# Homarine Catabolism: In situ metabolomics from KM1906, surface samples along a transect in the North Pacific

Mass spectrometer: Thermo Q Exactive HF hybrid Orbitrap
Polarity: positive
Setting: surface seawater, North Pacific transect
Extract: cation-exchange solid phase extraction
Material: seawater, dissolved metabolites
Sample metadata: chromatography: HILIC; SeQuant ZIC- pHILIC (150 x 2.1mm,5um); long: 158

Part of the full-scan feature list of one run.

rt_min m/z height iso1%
7.18 198.128 1.9e4 -
7.18 165.139 1.5e4 -
7.20 112.087 2.8e4 -
7.20 382.130 1.8e4 -
7.21 100.937 5.4e4 -
7.21 209.013 2.4e4 -
7.21 137.107 2.2e4 -
7.21 160.023 1.8e4 -
7.23 98.091 3.2e4 -
7.23 340.348 1.9e4 -
7.23 108.081 1.9e4 -
7.24 179.064 2.2e4 -
7.24 552.871 1.9e4 -
7.24 105.034 1.4e4 -
7.26 161.096 6.1e4 -
7.27 261.121 6.0e4 -
7.27 145.995 3.2e4 -
7.27 142.004 2.3e4 -
7.27 126.128 2.0e4 -
7.29 90.917 3.4e4 -
7.29 324.217 3.1e4 -
7.29 219.048 2.6e4 -
7.29 506.040 2.0e4 -
7.30 175.072 4.6e4 -
7.30 170.129 2.1e4 -
7.32 60.058 3.1e4 -
7.32 141.963 2.8e4 -
7.32 181.140 2.8e4 -
7.32 154.086 2.8e4 -
7.32 208.181 2.0e4 -
7.33 165.988 6.7e4 -
7.33 199.127 3.7e4 -
7.33 163.001 3.5e4 -
7.33 104.107 3.0e4 -
7.33 213.160 2.8e4 -
7.33 148.039 2.2e4 -
7.33 170.154 2.0e4 -
7.35 115.948 4.9e4 -
7.35 193.002 3.7e4 -
7.35 420.332 3.1e4 -
7.35 80.948 2.5e4 -
7.35 136.097 2.2e4 -
7.36 100.937 7.3e4 -
7.36 180.380 4.3e4 -
7.36 106.948 2.6e4 -
7.36 109.076 2.2e4 -
7.38 181.646 4.8e4 -
7.38 84.057 3.5e4 -
7.38 135.011 2.5e4 -
7.38 109.102 1.9e4 -
7.39 227.275 4.2e4 -
7.41 86.097 4.8e4 -
7.41 69.045 4.6e4 -
7.41 136.994 4.0e4 -
7.41 256.059 3.9e4 -
7.41 123.056 2.8e4 -
7.41 202.180 2.4e4 -
7.42 96.056 4.7e4 -
7.42 107.061 3.2e4 -
7.42 315.301 3.1e4 -
7.42 122.097 3.0e4 -
7.42 150.965 2.9e4 -
7.42 148.112 2.9e4 -
7.42 158.081 2.7e4 -
7.42 113.071 2.6e4 -
7.42 99.092 2.2e4 -
7.42 123.942 1.7e4 -
7.44 80.050 7.8e4 -
7.44 216.095 4.5e4 -
7.44 120.056 4.2e4 -
7.44 108.081 2.3e4 -
7.44 98.061 2.1e4 -
7.45 329.280 5.5e4 -
7.45 360.181 3.0e4 -
7.45 66.035 2.9e4 -
7.47 88.113 6.4e4 -
7.47 239.064 3.6e4 -
7.47 168.158 2.7e4 -
7.47 248.164 2.6e4 -
7.47 126.066 2.5e4 -
7.47 340.348 2.3e4 -
7.47 126.128 1.9e4 -
7.47 97.065 1.9e4 -
7.47 188.032 1.7e4 -
7.48 382.877 4.0e4 -
7.48 357.099 2.8e4 -
7.48 213.093 2.5e4 -
7.48 84.081 2.4e4 -
7.48 100.040 2.3e4 -
7.48 708.512 2.0e4 -
7.50 119.084 7.2e4 -
7.50 107.967 3.9e4 -
7.50 141.983 1.9e4 -
7.51 126.104 4.8e4 -
7.51 88.051 3.9e4 -
7.51 141.066 3.0e4 -
7.51 680.481 2.6e4 -
7.51 288.290 2.6e4 -
7.51 289.248 2.4e4 -
7.51 128.143 2.4e4 -
